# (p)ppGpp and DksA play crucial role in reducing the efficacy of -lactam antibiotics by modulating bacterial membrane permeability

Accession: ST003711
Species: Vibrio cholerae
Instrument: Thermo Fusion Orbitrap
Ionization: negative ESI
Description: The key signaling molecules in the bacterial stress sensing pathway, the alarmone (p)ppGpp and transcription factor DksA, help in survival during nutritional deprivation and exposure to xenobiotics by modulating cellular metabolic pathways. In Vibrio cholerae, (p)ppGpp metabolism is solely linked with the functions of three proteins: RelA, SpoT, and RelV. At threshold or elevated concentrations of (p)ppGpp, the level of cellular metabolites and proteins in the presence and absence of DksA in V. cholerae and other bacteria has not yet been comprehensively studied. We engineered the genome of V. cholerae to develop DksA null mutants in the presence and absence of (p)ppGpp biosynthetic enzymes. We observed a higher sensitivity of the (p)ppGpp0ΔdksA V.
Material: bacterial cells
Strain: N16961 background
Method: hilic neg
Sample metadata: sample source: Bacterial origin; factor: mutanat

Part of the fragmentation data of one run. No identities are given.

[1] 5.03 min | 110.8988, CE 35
53.6838:78 65.6419:75 79.3356:100 99.8808:78

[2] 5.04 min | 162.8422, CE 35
120.0487:7 125.9355:6 135.0553:9 155.8938:8 158.9176:6 162.8386:100

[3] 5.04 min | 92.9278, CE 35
59.0134:68 65.0140:100 68.9286:58 77.9240:51

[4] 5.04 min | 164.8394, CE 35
57.3076:38 57.3091:43 69.0114:37 73.1287:46 88.2991:40 89.1618:41 94.2014:39 111.6550:44 117.7534:40 143.6716:47 147.0448:100 158.2755:45 164.8360:96

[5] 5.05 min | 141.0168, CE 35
59.0135:100

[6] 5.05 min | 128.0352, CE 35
51.9903:46 78.8814:52 115.0965:52 128.0347:100

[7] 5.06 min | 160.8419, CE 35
59.0135:17 85.0290:9 125.1321:8 136.9638:10 150.0763:7 160.8416:100

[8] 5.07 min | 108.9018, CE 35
50.9090:85 51.0166:95 51.5984:91 52.3681:92 53.2946:79 64.9884:89 75.5128:79 75.8367:88 89.3905:100 95.4466:91 95.4904:76

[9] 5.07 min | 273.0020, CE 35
73.0292:57 99.0084:7 117.0189:100

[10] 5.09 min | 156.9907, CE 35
59.0135:100

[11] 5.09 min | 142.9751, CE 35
59.0135:100

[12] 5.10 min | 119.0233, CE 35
59.0135:100

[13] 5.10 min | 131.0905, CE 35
50.9781:25 70.0893:22 79.9953:20 87.0446:46 87.1146:19 89.0361:20 131.0901:100

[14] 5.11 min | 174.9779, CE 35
73.0292:93 117.0189:100 149.8149:12

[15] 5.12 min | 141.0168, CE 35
59.0135:100

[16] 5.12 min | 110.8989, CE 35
50.3637:73 53.5046:71 60.5921:74 66.0344:99 67.2837:100 70.8098:70 75.5854:68 80.4422:71 103.2525:77

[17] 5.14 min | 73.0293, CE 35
65.1092:18 73.0292:100

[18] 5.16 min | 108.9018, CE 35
54.8396:96 55.8467:80 57.1824:100 59.7239:83 60.2146:99 69.0696:97 79.6851:87 79.7613:95

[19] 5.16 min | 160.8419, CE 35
59.0134:14 75.9722:6 145.8885:7 153.9743:6 160.8417:100

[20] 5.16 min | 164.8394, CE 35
53.0520:66 87.0692:67 103.8921:61 121.0289:100 133.9843:78 147.0446:97 152.0433:67

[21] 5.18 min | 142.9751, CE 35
59.0135:100

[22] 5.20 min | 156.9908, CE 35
59.0135:100

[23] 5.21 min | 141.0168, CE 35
59.0135:100

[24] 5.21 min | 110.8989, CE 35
57.1735:94 76.4589:100 95.5088:90

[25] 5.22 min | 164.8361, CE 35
92.9977:11 121.0292:30 147.0445:13 164.8353:100

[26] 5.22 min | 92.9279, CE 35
53.0772:85 59.0135:93 60.0815:83 64.0063:82 66.0876:100

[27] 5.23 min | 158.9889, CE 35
59.0135:100 60.0167:4 61.0176:6 97.0654:3 149.9831:2

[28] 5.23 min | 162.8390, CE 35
53.3374:3 54.7888:3 55.1532:3 62.3375:3 65.8187:3 71.6529:3 105.7998:3 162.8385:100

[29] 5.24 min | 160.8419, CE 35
59.0135:6 60.0168:3 112.0187:3 150.0752:3 160.8416:100

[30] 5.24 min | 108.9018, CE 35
55.7785:82 62.6475:73 66.1981:82 68.0688:77 68.6108:100 71.6304:81 78.6302:77 82.2690:82 106.5296:89 108.9015:94

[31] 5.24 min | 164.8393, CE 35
75.8845:10 95.8922:8 108.0710:10 121.0290:16 129.9504:8 164.8354:100

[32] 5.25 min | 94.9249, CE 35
51.0299:89 80.1061:100 82.9427:100

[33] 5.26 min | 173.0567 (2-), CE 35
55.3154:15 85.0292:100 105.9729:14 111.0086:18 111.0809:21 127.0508:30 129.0188:25 149.9709:16 149.9850:15 149.9996:20 150.0073:20 150.0144:14 240.2899:14 286.9079:14

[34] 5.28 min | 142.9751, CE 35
59.0135:100

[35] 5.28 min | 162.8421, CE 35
53.3004:2 54.7736:2 60.6665:2 73.2056:2 90.3137:2 115.0663:2 144.5176:2 149.2743:2 162.8381:100

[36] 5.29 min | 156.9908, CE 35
59.0135:100

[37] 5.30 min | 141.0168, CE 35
59.0135:100

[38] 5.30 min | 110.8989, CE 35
55.3470:89 70.1298:89 84.1387:98 93.3041:100

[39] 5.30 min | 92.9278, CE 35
53.6844:45 55.2516:37 55.3133:40 58.4159:39 59.0841:42 65.0140:100 77.7154:47 87.2088:44

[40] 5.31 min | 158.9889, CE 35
59.0135:100 61.0176:5

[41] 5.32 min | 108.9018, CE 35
59.6052:71 61.8379:79 63.5568:64 72.4928:74 108.9013:100

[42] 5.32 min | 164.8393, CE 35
121.0290:21 122.8838:8 147.0445:9 164.8358:100

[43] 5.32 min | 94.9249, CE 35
76.9697:100 81.3921:86

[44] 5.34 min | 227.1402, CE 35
54.0085:23 59.0134:100 92.9275:30 94.9246:53 137.9963:26 227.1396:60

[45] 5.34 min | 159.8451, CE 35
59.0135:100 61.0177:7 61.9878:9 74.0242:5 159.8445:18

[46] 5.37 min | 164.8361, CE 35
72.0087:10 121.0288:22 127.0480:7 147.0443:9 164.8363:100

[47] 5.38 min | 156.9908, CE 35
59.0135:100

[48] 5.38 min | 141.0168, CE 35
59.0135:100

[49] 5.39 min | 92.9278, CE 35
52.6762:38 57.5486:31 64.0061:51 65.0140:100 78.5325:39 80.2311:31 81.4281:39 81.7201:42

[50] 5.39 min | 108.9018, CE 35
52.6322:83 60.6504:80 68.4062:76 69.8586:85 76.9047:91 77.5740:77 79.7516:97 84.0788:81 94.4813:85 100.3471:85 108.9010:100

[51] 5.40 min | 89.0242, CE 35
50.5739:26 51.2011:24 53.0344:24 64.7386:27 68.9041:22 71.4187:24 82.8252:22 89.0239:100

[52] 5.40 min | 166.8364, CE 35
53.0551:45 69.0997:61 83.0713:50 92.9277:68 95.8635:49 128.8938:47 166.8337:100

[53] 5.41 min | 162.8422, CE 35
61.4197:2 63.1170:2 69.5129:2 75.5088:2 76.2939:3 76.2963:2 79.4071:2 80.4878:2 162.8385:100

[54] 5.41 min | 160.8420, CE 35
52.9467:5 59.0134:7 82.9544:4 145.8745:5 153.1805:4 160.8416:100

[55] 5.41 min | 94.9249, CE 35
58.7568:68 59.3087:61 59.7520:77 81.8481:66 82.2156:63 94.9246:100

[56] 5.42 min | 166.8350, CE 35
72.8844:77 92.9275:100 148.9729:97 166.8339:100

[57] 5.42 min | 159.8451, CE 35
57.9350:3 59.0135:100 60.0167:5 61.0177:7 61.9879:7 61.9896:3 124.9433:3 136.1133:4

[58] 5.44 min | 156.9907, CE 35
59.0135:100

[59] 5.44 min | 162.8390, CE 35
55.1736:10 64.4652:8 78.3584:8 83.1990:9 84.0709:8 114.4038:9 116.0712:13 154.3288:10 162.8387:100

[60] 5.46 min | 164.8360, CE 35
54.9331:33 65.9872:37 95.1279:35 97.9029:34 121.0290:60 164.8357:100
